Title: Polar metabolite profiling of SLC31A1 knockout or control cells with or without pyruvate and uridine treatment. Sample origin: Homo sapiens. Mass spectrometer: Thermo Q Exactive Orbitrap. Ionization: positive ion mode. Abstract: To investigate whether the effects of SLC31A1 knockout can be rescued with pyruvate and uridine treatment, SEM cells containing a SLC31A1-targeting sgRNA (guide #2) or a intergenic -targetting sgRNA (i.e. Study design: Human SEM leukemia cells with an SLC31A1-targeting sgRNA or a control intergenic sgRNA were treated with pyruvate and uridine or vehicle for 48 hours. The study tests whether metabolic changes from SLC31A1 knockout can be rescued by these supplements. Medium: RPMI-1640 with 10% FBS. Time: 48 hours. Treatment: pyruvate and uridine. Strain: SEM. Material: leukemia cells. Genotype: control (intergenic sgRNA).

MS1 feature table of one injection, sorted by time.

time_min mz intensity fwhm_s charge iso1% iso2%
11.42 481.008 2.7e4 8 - - -
11.45 213.036 1.7e5 14 - - -
11.45 618.069 1.3e5 15 - - -
11.45 196.025 6.5e4 12 - - -
11.45 238.038 6.4e4 12 - - -
11.45 199.108 6.3e4 74 - - -
11.45 211.019 5.5e4 21 - - -
11.45 286.055 5.5e4 18 - - -
11.45 270.002 4.6e4 8 - - -
11.45 289.066 4.1e4 9 - - -
11.45 823.758 4.1e4 38 - - -
11.45 257.006 4.0e4 17 - - -
11.45 344.990 3.6e4 9 - - -
11.45 372.016 3.0e4 8 - - -
11.45 229.034 2.9e4 8 - - -
11.47 255.009 6.0e4 23 - - -
11.47 354.101 5.6e4 26 - - -
11.47 198.149 3.3e4 26 - - -
11.50 427.086 1.2e5 17 - - -
11.50 345.041 3.3e4 15 - - -
11.50 382.133 3.3e4 23 - - -
11.53 180.087 4.0e5 70 1 8 -
11.53 410.072 2.0e5 35 - - -
11.53 190.119 1.3e5 46 - - -
11.53 617.818 1.1e5 15 2 54 -
11.53 445.096 8.4e4 57 - - -
11.53 388.047 7.9e4 15 - - -
11.53 117.113 6.3e4 23 - - -
11.53 433.038 6.1e4 20 - - -
11.53 434.091 6.0e4 92 - - -
11.53 409.076 5.1e4 47 - - -
11.53 128.071 3.4e4 200 - - -
11.53 549.108 3.4e4 38 - - -
11.53 560.123 3.1e4 12 - - -
11.53 177.066 3.0e4 367 - - -
11.55 203.150 2.5e5 18 - - -
11.55 376.086 1.7e5 20 1 20 -
11.55 706.364 9.5e4 23 - - -
11.55 174.998 7.6e4 23 - - -
11.55 590.088 6.2e4 12 - - -
11.55 557.125 3.9e4 11 - - -
11.55 540.101 3.9e4 12 - - -
11.55 510.144 3.5e4 41 - - -
11.55 294.227 3.4e4 23 - - -
11.55 482.113 2.8e4 11 - - -
11.58 613.154 1.9e5 15 1 24 -
11.58 449.089 1.0e5 60 - - -
11.58 495.095 1.0e5 15 - - -
11.58 407.080 9.4e4 165 - - -
11.58 349.075 9.2e4 86 - - -
11.58 490.140 8.9e4 35 - - -
11.58 220.093 7.2e4 12 - - -
11.58 404.117 5.1e4 15 - - -
11.58 207.109 4.3e4 20 - - -
11.60 359.059 1.2e5 52 - - -
11.60 454.096 9.8e4 12 - - -
11.60 746.095 8.3e4 15 - - -
11.60 616.158 4.9e4 12 - - -
11.60 475.082 4.5e4 38 - - -
11.60 160.133 3.1e4 182 - - -
11.60 228.232 2.8e4 23 - - -
11.60 207.124 2.7e4 25 - - -
11.63 619.162 2.8e5 14 1 27 -
11.63 409.096 2.5e5 57 - - -
11.63 343.065 6.0e4 26 - - -
11.63 467.114 4.3e4 40 - - -
11.63 830.754 2.8e4 8 - - -
11.65 830.420 6.3e4 18 - - -
11.68 486.108 1.6e5 14 1 19 -
11.68 249.071 1.1e5 14 - - -
11.68 183.029 9.4e4 18 - - -
11.68 245.077 7.6e4 20 - - -
11.68 514.120 4.1e4 37 - - -
11.68 333.021 3.0e4 9 - - -
11.70 411.112 2.8e5 23 - - -
11.70 312.092 2.4e5 18 - - -
11.70 263.087 1.9e5 17 - - -
11.70 340.122 1.5e5 12 - - -
11.70 427.107 5.7e4 52 - - -
11.70 215.081 5.7e4 14 - - -
11.70 142.939 5.0e4 9 - - -
11.70 491.063 4.5e4 8 - - -
11.70 280.066 3.8e4 15 - - -
11.70 520.041 2.8e4 9 - - -
11.73 384.076 3.1e5 18 1 14 14
11.73 389.031 9.3e4 32 - - -
11.73 532.131 7.0e4 29 - - -
11.73 208.093 6.6e4 32 - - -
11.73 302.050 6.3e4 35 - - -
11.73 259.021 3.1e4 8 - - -
11.73 429.062 2.8e4 9 - - -
11.76 572.143 3.9e4 78 - - -
11.76 247.093 3.9e4 35 - - -
11.76 906.004 3.4e4 14 - - -
11.76 240.142 3.0e4 373 - - -
11.78 466.012 2.3e5 18 1 14 -
11.78 547.972 1.4e5 18 1 26 -
11.78 993.902 1.0e5 34 - - -
11.78 337.076 7.4e4 94 - - -
11.78 159.186 7.3e4 240 - - -
11.78 621.439 6.3e4 21 - - -
11.78 299.039 5.2e4 18 - - -
11.78 522.008 3.7e4 14 - - -
11.78 425.092 3.3e4 17 - - -
11.78 506.958 2.8e4 9 - - -
11.78 332.060 2.8e4 41 - - -
11.81 484.975 2.5e5 18 - - -
11.81 356.081 2.3e5 31 - - -
11.81 152.056 2.3e5 21 - - -
11.81 502.002 2.2e5 17 - - -
11.81 507.026 7.9e4 15 - - -
11.81 506.942 7.6e4 21 - - -
11.81 516.119 6.9e4 89 - - -
11.81 621.564 6.0e4 35 - - -
11.81 370.076 4.8e4 28 - - -
11.81 905.912 4.5e4 15 - - -
11.81 301.066 3.7e4 18 - - -
11.81 710.645 3.7e4 12 - - -
11.81 256.175 3.0e4 32 - - -
11.81 460.203 2.8e4 162 - - -
11.83 317.048 2.2e5 32 - - -
11.83 523.972 4.6e4 15 - - -
11.83 266.134 4.1e4 72 - - -
11.83 310.008 3.7e4 9 - - -
11.83 234.077 3.5e4 15 - - -
11.83 680.473 3.4e4 26 - - -
11.83 305.060 3.3e4 6 - - -
11.83 179.064 3.2e4 222 - - -
11.83 512.123 2.7e4 34 - - -
11.86 297.056 3.4e5 15 1 17 15
11.86 262.050 1.5e5 44 - - -
11.86 315.067 1.4e5 17 - - -
11.86 993.501 1.2e5 29 - - -
11.86 370.096 1.2e5 15 - - -
11.86 215.016 1.2e5 14 - - -
11.86 993.301 9.5e4 28 1 49 -
11.86 994.103 7.3e4 34 - - -
11.86 243.026 3.9e4 18 - - -
11.86 465.084 3.5e4 46 - - -
11.86 695.098 3.4e4 9 - - -
11.86 292.066 3.1e4 17 - - -
11.86 421.096 2.9e4 11 - - -
11.88 188.176 4.0e5 61 - - -
11.88 709.929 3.0e5 29 - - -
11.88 709.786 2.4e5 31 - - -
11.88 157.170 2.3e5 112 - - -
11.88 256.030 1.4e5 15 - - -
11.88 455.023 1.1e5 14 - - -
11.88 709.643 9.9e4 26 - - -
11.88 274.041 6.0e4 15 - - -
11.88 345.049 5.7e4 21 - - -
11.88 304.023 3.8e4 20 - - -
11.88 410.101 3.7e4 37 - - -
11.88 207.061 3.7e4 21 - - -
11.88 236.998 3.1e4 26 - - -
11.88 143.081 2.8e4 376 - - -
11.91 710.072 2.7e5 32 - - -
11.91 363.066 2.6e5 12 - - -
11.91 710.215 2.4e5 34 - - -
11.91 828.085 2.2e5 26 3 83 -
11.91 710.359 1.7e5 28 - - -
11.91 993.702 1.5e5 20 - - -
11.91 710.502 8.7e4 32 - - -
11.91 352.086 7.9e4 44 - - -
11.91 830.587 5.9e4 41 - - -
11.91 993.100 4.9e4 46 - - -
11.91 175.180 4.8e4 51 - - -
11.91 507.054 4.7e4 23 - - -
11.91 152.092 4.2e4 23 - - -
11.91 636.158 4.0e4 31 - - -
11.91 233.077 3.5e4 68 - - -
11.91 475.107 3.3e4 66 - - -
11.91 264.071 3.2e4 18 - - -
11.91 491.103 3.1e4 12 - - -
11.91 398.090 3.1e4 49 - - -
11.91 318.052 2.8e4 20 - - -
11.93 827.918 2.1e5 24 3 122 -
11.93 827.751 6.6e4 40 - - -
11.93 320.000 4.1e4 18 - - -
11.93 335.060 3.8e4 52 - - -
11.93 646.142 3.3e4 51 - - -
11.96 266.050 5.7e4 12 - - -
11.96 405.064 4.5e4 87 - - -
11.96 602.155 4.3e4 84 - - -
11.96 462.035 3.9e4 21 - - -
11.96 249.024 3.3e4 8 - - -
11.96 514.103 3.1e4 105 - - -
11.96 271.006 2.9e4 8 - - -
11.96 211.169 2.8e4 232 - - -
11.98 383.021 4.0e5 18 1 16 -
11.98 357.042 1.4e5 26 - - -
11.98 362.082 7.7e4 14 - - -
11.98 585.127 6.9e4 20 - - -
11.98 341.002 5.9e4 21 - - -
11.98 529.081 5.7e4 63 - - -
11.98 618.146 4.8e4 86 - - -
11.98 269.029 4.7e4 28 - - -
11.98 243.965 4.1e4 31 - - -
11.98 189.179 3.9e4 49 - - -
11.98 521.074 3.1e4 95 - - -
